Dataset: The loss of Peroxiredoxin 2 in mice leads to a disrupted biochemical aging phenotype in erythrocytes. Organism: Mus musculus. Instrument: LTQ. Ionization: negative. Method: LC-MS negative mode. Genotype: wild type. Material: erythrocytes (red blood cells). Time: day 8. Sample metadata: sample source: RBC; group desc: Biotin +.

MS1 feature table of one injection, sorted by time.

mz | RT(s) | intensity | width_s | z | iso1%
196.1 | 57 | 2.2e3 | 5 | - | -
216.1 | 57 | 1.2e3 | 4 | - | -
248.0 | 57 | 9.6e2 | 3 | - | -
144.3 | 57 | 4.4e3 | 25 | - | -
485.2 | 57 | 2.0e3 | 2 | - | -
338.6 | 57 | 1.7e3 | 7 | - | -
328.8 | 57 | 1.1e3 | 5 | - | -
263.1 | 58 | 2.2e3 | 3 | - | -
242.2 | 58 | 1.6e3 | 3 | - | -
360.0 | 58 | 1.5e3 | 4 | - | -
202.2 | 58 | 1.5e3 | 19 | - | -
357.7 | 58 | 1.0e3 | 2 | - | -
221.1 | 58 | 1.3e3 | 6 | - | -
224.0 | 59 | 2.5e3 | 3 | - | -
804.1 | 60 | 1.4e3 | 2 | 1 | 50
298.4 | 61 | 9.7e2 | 4 | - | -
127.1 | 61 | 1.0e4 | 5 | - | -
266.8 | 62 | 1.0e3 | 5 | - | -
246.1 | 63 | 1.9e3 | 5 | - | -
320.4 | 63 | 1.6e3 | 3 | - | -
260.6 | 63 | 1.5e3 | 5 | - | -
316.5 | 64 | 1.7e3 | 7 | - | -
222.3 | 64 | 2.1e3 | 6 | - | -
134.3 | 64 | 3.8e3 | 19 | - | -
266.3 | 64 | 9.9e2 | 4 | - | -
434.1 | 65 | 2.2e3 | 4 | 1 | 16
239.1 | 65 | 1.5e3 | 11 | - | -
224.1 | 65 | 3.6e3 | 2 | - | -
246.9 | 65 | 1.5e3 | 7 | - | -
334.7 | 66 | 1.1e3 | 5 | - | -
212.3 | 66 | 6.6e3 | 4 | - | -
167.1 | 66 | 5.3e3 | 5 | - | -
302.2 | 66 | 4.2e3 | 3 | - | -
325.1 | 66 | 3.6e3 | 3 | 1 | 24
198.1 | 66 | 3.4e3 | 5 | - | -
211.1 | 66 | 2.6e3 | 5 | - | -
160.3 | 66 | 2.2e3 | 6 | - | -
235.0 | 66 | 1.6e3 | 6 | - | -
514.9 | 66 | 1.2e3 | 2 | - | -
302.9 | 67 | 1.2e4 | 3 | 1 | 12
196.9 | 67 | 1.1e4 | 3 | - | -
303.8 | 67 | 2.8e3 | 3 | - | -
251.1 | 67 | 1.9e3 | 4 | - | -
148.2 | 67 | 6.2e3 | 4 | - | -
338.1 | 67 | 4.0e3 | 4 | - | -
339.0 | 67 | 1.6e3 | 4 | - | -
220.2 | 67 | 1.2e3 | 9 | - | -
663.0 | 67 | 9.8e2 | 2 | - | -
250.3 | 67 | 9.6e2 | 10 | - | -
341.1 | 68 | 1.5e3 | 5 | - | -
300.4 | 68 | 1.0e3 | 6 | - | -
240.0 | 68 | 9.6e2 | 4 | - | -
423.0 | 69 | 2.8e3 | 2 | - | -
244.9 | 69 | 2.2e3 | 8 | - | -
226.3 | 69 | 1.3e3 | 5 | - | -
328.4 | 71 | 1.1e3 | 4 | - | -
360.1 | 71 | 2.9e3 | 1 | 1 | 27
260.6 | 72 | 1.4e3 | 5 | - | -
378.1 | 73 | 3.0e3 | 3 | 1 | 20
364.2 | 73 | 2.6e3 | 2 | - | -
307.2 | 73 | 9.7e2 | 5 | - | -
252.0 | 73 | 1.6e3 | 4 | - | -
359.1 | 73 | 1.3e3 | 2 | - | -
623.7 | 74 | 1.9e3 | 1 | 1 | 51
355.1 | 74 | 1.6e3 | 2 | 1 | 25
338.6 | 74 | 1.3e3 | 12 | - | -
320.3 | 75 | 1.9e3 | 3 | - | -
303.9 | 75 | 1.4e3 | 3 | 1 | 33
271.1 | 75 | 1.9e3 | 3 | - | -
204.2 | 75 | 1.4e3 | 17 | - | -
249.1 | 75 | 1.4e3 | 15 | - | -
566.1 | 75 | 1.4e3 | 2 | - | -
235.0 | 75 | 1.3e3 | 3 | - | -
293.1 | 75 | 1.3e3 | 2 | - | -
326.1 | 76 | 1.5e3 | 5 | - | -
244.4 | 76 | 1.5e3 | 4 | - | -
749.1 | 76 | 1.4e3 | 2 | 1 | 59
396.4 | 77 | 1.2e3 | 5 | - | -
181.1 | 78 | 4.3e3 | 3 | - | -
396.8 | 78 | 1.7e3 | 2 | - | -
333.5 | 78 | 1.3e3 | 3 | - | -
748.2 | 78 | 1.8e3 | 2 | - | -
696.2 | 78 | 1.2e3 | 3 | - | -
360.1 | 78 | 1.1e3 | 6 | 1 | 32
176.1 | 79 | 2.0e3 | 26 | - | -
274.2 | 80 | 6.7e3 | 2 | 1 | 17
540.1 | 80 | 2.9e3 | 2 | 1 | 16
697.6 | 80 | 1.7e3 | 1 | - | -
683.8 | 80 | 1.6e3 | 3 | - | -
264.2 | 80 | 1.3e3 | 3 | - | -
700.0 | 80 | 1.2e3 | 2 | - | -
692.1 | 80 | 1.8e3 | 1 | 1 | 34
236.0 | 80 | 1.3e3 | 4 | - | -
682.0 | 80 | 2.2e3 | 2 | - | -
329.2 | 81 | 1.4e3 | 5 | - | -
224.2 | 82 | 3.2e3 | 2 | - | -
244.9 | 82 | 1.9e3 | 3 | - | -
243.1 | 83 | 2.3e3 | 5 | - | -
240.3 | 83 | 1.0e3 | 4 | - | -
466.0 | 83 | 4.9e3 | 2 | 1 | 12
222.9 | 83 | 4.6e3 | 2 | - | -
242.3 | 83 | 1.2e3 | 5 | - | -
178.3 | 84 | 3.7e3 | 6 | - | -
402.3 | 84 | 2.7e3 | 2 | 1 | 16
295.2 | 84 | 1.1e3 | 4 | - | -
373.0 | 84 | 1.0e3 | 2 | - | -
194.2 | 84 | 6.5e3 | 3 | - | -
217.0 | 84 | 2.9e3 | 5 | - | -
289.2 | 84 | 1.9e3 | 3 | - | -
260.0 | 84 | 1.4e3 | 2 | - | -
307.3 | 84 | 1.2e3 | 2 | - | -
332.3 | 84 | 1.1e3 | 1 | - | -
266.9 | 85 | 5.8e3 | 2 | 1 | 14
670.1 | 85 | 3.3e3 | 2 | - | -
328.2 | 85 | 2.5e3 | 5 | - | -
193.1 | 85 | 2.3e3 | 3 | - | -
191.1 | 85 | 2.0e3 | 5 | - | -
375.0 | 85 | 1.4e3 | 3 | - | -
246.8 | 85 | 1.4e3 | 5 | - | -
305.3 | 85 | 1.4e3 | 3 | - | -
130.2 | 85 | 8.0e3 | 3 | - | -
222.3 | 85 | 2.6e3 | 4 | - | -
338.6 | 85 | 1.5e3 | 7 | - | -
330.2 | 85 | 1.4e3 | 4 | - | -
280.4 | 85 | 1.3e3 | 9 | - | -
375.2 | 85 | 1.1e3 | 4 | - | -
300.3 | 85 | 1.1e3 | 5 | - | -
216.2 | 85 | 1.0e3 | 7 | - | -
459.1 | 85 | 2.0e3 | 1 | 1 | 33
420.2 | 85 | 1.6e3 | 2 | - | -
316.5 | 85 | 1.4e3 | 9 | - | -
320.5 | 85 | 1.1e3 | 3 | - | -
249.3 | 85 | 1.1e3 | 4 | - | -
270.2 | 86 | 1.3e3 | 6 | - | -
207.0 | 87 | 3.1e3 | 2 | - | -
334.2 | 87 | 1.6e3 | 4 | - | -
307.3 | 87 | 9.8e2 | 2 | - | -
377.0 | 88 | 7.5e3 | 2 | 1 | 23
120.4 | 88 | 3.6e3 | 12 | - | -
268.5 | 88 | 1.0e3 | 5 | - | -
286.6 | 88 | 1.0e3 | 4 | - | -
224.1 | 88 | 9.2e3 | 2 | 1 | 27
285.6 | 88 | 1.9e3 | 3 | - | -
259.1 | 89 | 2.0e3 | 3 | - | -
246.8 | 90 | 1.4e3 | 8 | - | -
250.4 | 90 | 1.4e3 | 8 | - | -
244.2 | 91 | 9.5e2 | 6 | - | -
228.1 | 91 | 4.4e3 | 2 | - | -
301.3 | 91 | 1.2e3 | 5 | - | -
267.1 | 92 | 4.9e3 | 2 | 1 | 19
302.2 | 92 | 3.6e3 | 2 | 1 | 28
261.1 | 92 | 1.8e3 | 8 | 1 | 22
266.4 | 92 | 1.3e3 | 6 | - | -
237.1 | 92 | 2.8e3 | 2 | - | -
378.2 | 92 | 1.9e3 | 2 | - | -
242.1 | 92 | 1.6e3 | 3 | - | -
363.1 | 93 | 2.8e3 | 2 | - | -
355.1 | 93 | 1.7e3 | 2 | - | -
208.1 | 93 | 1.2e3 | 4 | - | -
259.1 | 94 | 4.1e3 | 2 | - | -
457.1 | 94 | 1.0e3 | 3 | - | -
260.5 | 94 | 9.9e2 | 6 | - | -
240.1 | 94 | 9.6e2 | 4 | - | -
353.2 | 95 | 1.3e3 | 1 | - | -
235.1 | 95 | 1.0e3 | 15 | - | -
206.2 | 95 | 1.6e3 | 4 | - | -
301.0 | 95 | 1.3e3 | 5 | - | -
194.3 | 96 | 2.0e3 | 8 | - | -
350.6 | 96 | 1.0e3 | 4 | - | -
244.8 | 96 | 2.5e3 | 28 | - | -
312.5 | 96 | 1.1e3 | 5 | - | -
210.1 | 97 | 1.1e3 | 3 | - | -
216.2 | 97 | 1.0e3 | 8 | - | -
244.4 | 98 | 2.1e3 | 6 | - | -
242.2 | 98 | 1.1e3 | 4 | - | -
339.0 | 98 | 1.0e3 | 9 | - | -
528.9 | 98 | 2.5e3 | 3 | - | -
410.0 | 98 | 2.1e3 | 4 | - | -
266.3 | 98 | 1.2e3 | 12 | - | -
412.1 | 98 | 1.1e3 | 4 | - | -
311.3 | 98 | 9.5e2 | 8 | - | -
420.2 | 99 | 1.6e3 | 5 | - | -
264.1 | 99 | 1.3e3 | 6 | - | -
182.2 | 100 | 3.1e3 | 5 | - | -
236.2 | 100 | 2.6e3 | 2 | - | -
258.1 | 100 | 1.0e3 | 3 | - | -
291.1 | 100 | 1.0e3 | 6 | - | -
228.2 | 101 | 2.9e3 | 8 | - | -
662.2 | 101 | 1.8e3 | 2 | 1 | 40
338.7 | 101 | 1.4e3 | 5 | - | -
398.2 | 101 | 2.8e3 | 3 | - | -
381.0 | 101 | 1.4e3 | 2 | - | -
250.9 | 102 | 2.3e3 | 6 | - | -
498.0 | 102 | 1.3e3 | 2 | - | -
373.4 | 102 | 1.0e3 | 5 | - | -
251.3 | 102 | 2.4e3 | 4 | - | -
320.6 | 102 | 1.3e3 | 5 | 1 | 33
443.1 | 103 | 2.2e3 | 2 | - | -
246.9 | 103 | 1.5e3 | 6 | - | -
383.2 | 103 | 1.3e3 | 3 | 1 | 40
661.9 | 104 | 1.8e3 | 3 | 1 | 42
513.2 | 104 | 1.4e3 | 2 | 1 | 23
662.2 | 105 | 1.3e3 | 4 | 1 | 59
372.8 | 105 | 1.0e3 | 6 | - | -
160.2 | 105 | 1.3e3 | 7 | - | -
258.8 | 105 | 1.0e3 | 4 | - | -
249.1 | 106 | 1.6e3 | 8 | - | -
282.3 | 106 | 1.9e3 | 30 | - | -
397.2 | 106 | 9.8e2 | 2 | - | -
327.4 | 107 | 1.1e3 | 5 | - | -
189.0 | 108 | 2.6e3 | 3 | - | -
518.9 | 108 | 2.0e3 | 3 | - | -
457.3 | 108 | 1.3e3 | 4 | - | -
456.8 | 109 | 1.1e3 | 3 | 1 | 39
434.0 | 109 | 2.1e3 | 3 | - | -
210.1 | 110 | 1.1e3 | 3 | - | -
341.2 | 111 | 3.1e3 | 2 | - | -
244.6 | 111 | 2.2e3 | 4 | - | -
250.5 | 111 | 1.4e3 | 5 | - | -
193.1 | 111 | 5.2e3 | 2 | - | -
340.4 | 111 | 1.1e3 | 4 | - | -
194.1 | 112 | 1.7e3 | 3 | - | -
333.7 | 112 | 1.1e3 | 4 | - | -
339.6 | 113 | 1.3e3 | 2 | - | -
323.9 | 113 | 1.0e3 | 3 | - | -
272.1 | 113 | 1.6e3 | 3 | - | -
239.1 | 113 | 1.6e3 | 3 | - | -
373.3 | 113 | 1.3e3 | 2 | - | -
367.2 | 113 | 6.6e3 | 2 | 1 | 20
170.3 | 113 | 3.5e3 | 4 | - | -
217.2 | 113 | 3.0e3 | 2 | - | -
232.2 | 113 | 2.8e3 | 3 | - | -
208.0 | 113 | 2.4e3 | 3 | - | -
715.3 | 113 | 1.6e3 | 2 | 1 | 37
300.8 | 113 | 1.3e3 | 4 | - | -
267.5 | 113 | 1.2e3 | 2 | - | -
383.2 | 113 | 1.2e3 | 2 | - | -
210.1 | 113 | 1.1e3 | 10 | - | -
451.0 | 113 | 1.1e3 | 3 | - | -
246.7 | 113 | 1.0e3 | 4 | - | -
344.4 | 114 | 4.4e3 | 3 | - | -
205.1 | 114 | 2.1e3 | 10 | - | -
359.1 | 114 | 1.8e3 | 2 | - | -
268.1 | 114 | 1.8e3 | 2 | - | -
257.2 | 114 | 1.6e3 | 5 | - | -
233.2 | 114 | 5.7e3 | 3 | - | -
363.1 | 114 | 1.1e3 | 4 | - | -
339.8 | 115 | 9.7e2 | 3 | - | -
528.9 | 115 | 3.2e3 | 2 | - | -
264.1 | 115 | 1.1e3 | 3 | - | -
480.7 | 116 | 1.4e3 | 2 | 1 | 47
478.5 | 116 | 1.2e3 | 3 | - | -
226.2 | 116 | 1.1e3 | 12 | - | -
518.9 | 116 | 2.0e3 | 2 | 1 | 23
478.9 | 116 | 1.5e3 | 3 | - | -
529.1 | 116 | 1.1e3 | 3 | - | -
295.2 | 117 | 3.7e3 | 2 | 1 | 22
223.1 | 117 | 3.4e3 | 2 | - | -
377.1 | 117 | 2.4e3 | 2 | - | -
345.1 | 117 | 2.1e3 | 3 | - | -
443.0 | 117 | 2.0e3 | 3 | 1 | 26
221.1 | 117 | 1.8e3 | 3 | - | -
222.3 | 117 | 1.7e3 | 7 | - | -
441.3 | 117 | 1.4e3 | 3 | - | -
280.4 | 117 | 9.5e2 | 6 | - | -
246.2 | 118 | 1.9e3 | 17 | - | -
178.1 | 119 | 6.8e3 | 2 | - | -
244.2 | 119 | 1.2e3 | 9 | - | -
237.1 | 119 | 1.2e3 | 5 | - | -
529.9 | 119 | 1.1e3 | 2 | - | -
160.3 | 119 | 1.5e3 | 14 | - | -
266.8 | 121 | 1.6e3 | 3 | - | -
338.0 | 121 | 9.5e2 | 5 | - | -
228.9 | 122 | 4.9e3 | 13 | - | -
246.9 | 122 | 1.3e3 | 2 | - | -
120.4 | 123 | 3.1e3 | 7 | - | -
443.0 | 123 | 6.7e3 | 3 | - | -
250.7 | 124 | 2.3e3 | 6 | - | -
246.6 | 124 | 1.8e3 | 4 | - | -
244.8 | 124 | 2.3e3 | 5 | - | -
427.1 | 124 | 2.1e3 | 3 | 1 | 28
266.5 | 124 | 1.4e3 | 4 | - | -
202.2 | 124 | 1.1e3 | 10 | - | -
261.2 | 125 | 1.4e3 | 8 | - | -
444.1 | 125 | 1.3e3 | 2 | - | -
465.1 | 125 | 1.3e3 | 2 | - | -
306.4 | 125 | 9.9e2 | 4 | - | -
138.1 | 125 | 5.2e3 | 3 | - | -
144.3 | 125 | 3.0e3 | 8 | - | -
242.4 | 126 | 1.1e3 | 1 | - | -
221.9 | 127 | 3.7e3 | 3 | - | -
758.2 | 127 | 1.2e3 | 3 | - | -
333.6 | 127 | 1.1e3 | 5 | - | -
300.2 | 127 | 1.0e3 | 2 | - | -
328.4 | 127 | 9.5e2 | 3 | - | -
378.8 | 128 | 1.1e3 | 8 | - | -
648.2 | 128 | 2.0e3 | 4 | 1 | 34
330.5 | 129 | 1.5e3 | 5 | - | -
670.2 | 129 | 1.2e3 | 5 | - | -
477.9 | 129 | 3.5e3 | 2 | - | -
476.8 | 129 | 2.6e3 | 3 | - | -
291.2 | 129 | 2.2e3 | 4 | - | -
270.9 | 129 | 1.9e3 | 3 | - | -
268.2 | 129 | 1.6e3 | 4 | - | -
834.6 | 129 | 1.6e3 | 2 | - | -
224.2 | 129 | 1.5e3 | 2 | - | -
247.1 | 129 | 1.3e3 | 4 | - | -
833.9 | 129 | 1.2e3 | 4 | - | -
220.3 | 129 | 1.2e3 | 9 | - | -
248.2 | 129 | 1.1e3 | 4 | - | -
301.1 | 129 | 1.0e3 | 4 | - | -
503.2 | 129 | 9.8e2 | 5 | - | -
577.2 | 129 | 9.7e2 | 4 | - | -
432.9 | 129 | 9.6e2 | 4 | - | -
439.2 | 129 | 8.8e3 | 3 | 1 | 22
269.5 | 129 | 8.8e3 | 2 | - | -
647.3 | 129 | 2.6e3 | 4 | - | -
225.2 | 129 | 2.4e3 | 2 | - | -
246.2 | 129 | 2.4e3 | 4 | - | -
194.6 | 129 | 2.3e3 | 3 | - | -
835.7 | 129 | 2.1e3 | 3 | - | -
226.3 | 129 | 2.0e3 | 3 | - | -
128.3 | 129 | 2.0e3 | 4 | - | -
438.3 | 129 | 1.8e3 | 4 | - | -
316.5 | 129 | 1.5e3 | 11 | - | -
216.1 | 129 | 1.3e3 | 5 | - | -
475.9 | 129 | 1.3e3 | 3 | - | -
455.2 | 129 | 1.1e3 | 3 | - | -
341.2 | 129 | 1.1e3 | 3 | - | -
315.1 | 129 | 9.6e2 | 6 | - | -
686.9 | 129 | 9.6e2 | 2 | - | -
666.1 | 129 | 9.5e2 | 4 | - | -
269.1 | 130 | 5.7e3 | 4 | 1 | 19
292.0 | 130 | 4.4e3 | 4 | - | -
259.0 | 130 | 1.3e3 | 10 | - | -
234.3 | 130 | 1.1e3 | 1 | - | -
338.5 | 130 | 1.7e3 | 2 | - | -
203.2 | 131 | 2.0e3 | 3 | - | -
339.0 | 131 | 1.8e3 | 2 | - | -
307.7 | 131 | 1.1e3 | 4 | - | -
314.0 | 132 | 1.3e3 | 7 | - | -
373.0 | 132 | 1.3e3 | 3 | - | -
417.3 | 134 | 2.3e3 | 2 | - | -
418.4 | 134 | 1.1e3 | 2 | - | -
215.1 | 134 | 1.8e3 | 2 | - | -
217.1 | 134 | 1.3e3 | 6 | - | -
192.1 | 134 | 4.6e3 | 2 | - | -
120.4 | 134 | 2.5e3 | 5 | - | -
252.3 | 135 | 1.1e3 | 9 | - | -
311.2 | 135 | 9.7e2 | 7 | - | -
339.0 | 135 | 9.5e2 | 3 | - | -
784.1 | 135 | 3.1e3 | 2 | 1 | 43
191.1 | 136 | 3.2e3 | 2 | - | -
275.0 | 136 | 1.1e3 | 2 | - | -
244.3 | 137 | 1.8e3 | 2 | - | -
156.2 | 138 | 1.6e3 | 14 | - | -
417.3 | 139 | 1.8e3 | 2 | - | -
418.4 | 139 | 1.0e3 | 3 | - | -
391.0 | 140 | 3.1e3 | 2 | 1 | 23
194.2 | 140 | 1.5e3 | 10 | - | -
222.9 | 141 | 1.5e3 | 15 | - | -
197.1 | 142 | 2.1e3 | 24 | - | -
383.1 | 142 | 1.9e3 | 5 | - | -
330.6 | 142 | 1.3e3 | 8 | - | -
476.2 | 143 | 1.2e3 | 2 | - | -
542.6 | 143 | 1.1e3 | 3 | - | -
244.8 | 144 | 2.2e3 | 15 | - | -
328.3 | 144 | 1.4e3 | 6 | - | -
258.6 | 144 | 1.1e3 | 1 | - | -
306.1 | 144 | 1.0e3 | 12 | - | -
350.5 | 144 | 1.0e3 | 8 | - | -
295.2 | 145 | 1.2e3 | 5 | - | -
316.8 | 145 | 1.0e3 | 3 | - | -
254.5 | 145 | 5.7e3 | 10 | - | -
144.3 | 145 | 3.1e3 | 8 | - | -
250.5 | 146 | 2.3e3 | 5 | - | -
476.0 | 146 | 1.3e3 | 2 | - | -
301.1 | 146 | 1.1e3 | 6 | - | -
482.3 | 146 | 1.0e3 | 4 | - | -
258.4 | 146 | 9.7e2 | 3 | - | -
206.2 | 147 | 3.1e3 | 2 | - | -
210.1 | 147 | 2.2e3 | 2 | - | -
372.6 | 147 | 1.4e3 | 7 | - | -
338.7 | 147 | 1.0e3 | 5 | - | -
326.8 | 147 | 1.0e3 | 8 | - | -
238.1 | 147 | 3.4e3 | 2 | - | -
242.3 | 147 | 1.0e3 | 4 | - | -
266.4 | 148 | 1.1e3 | 6 | - | -
221.1 | 148 | 1.1e3 | 3 | - | -
602.7 | 148 | 1.0e3 | 4 | - | -
558.8 | 148 | 8.4e3 | 2 | 1 | 32
279.2 | 148 | 4.5e3 | 4 | - | -
560.9 | 148 | 4.4e3 | 3 | 1 | 20
280.2 | 148 | 2.1e3 | 3 | - | -
417.2 | 148 | 1.9e3 | 2 | - | -
581.0 | 148 | 1.3e3 | 3 | - | -
246.8 | 149 | 1.6e3 | 12 | - | -
228.3 | 149 | 2.0e3 | 22 | - | -
126.2 | 150 | 8.8e3 | 2 | - | -
254.2 | 150 | 6.9e3 | 2 | - | -
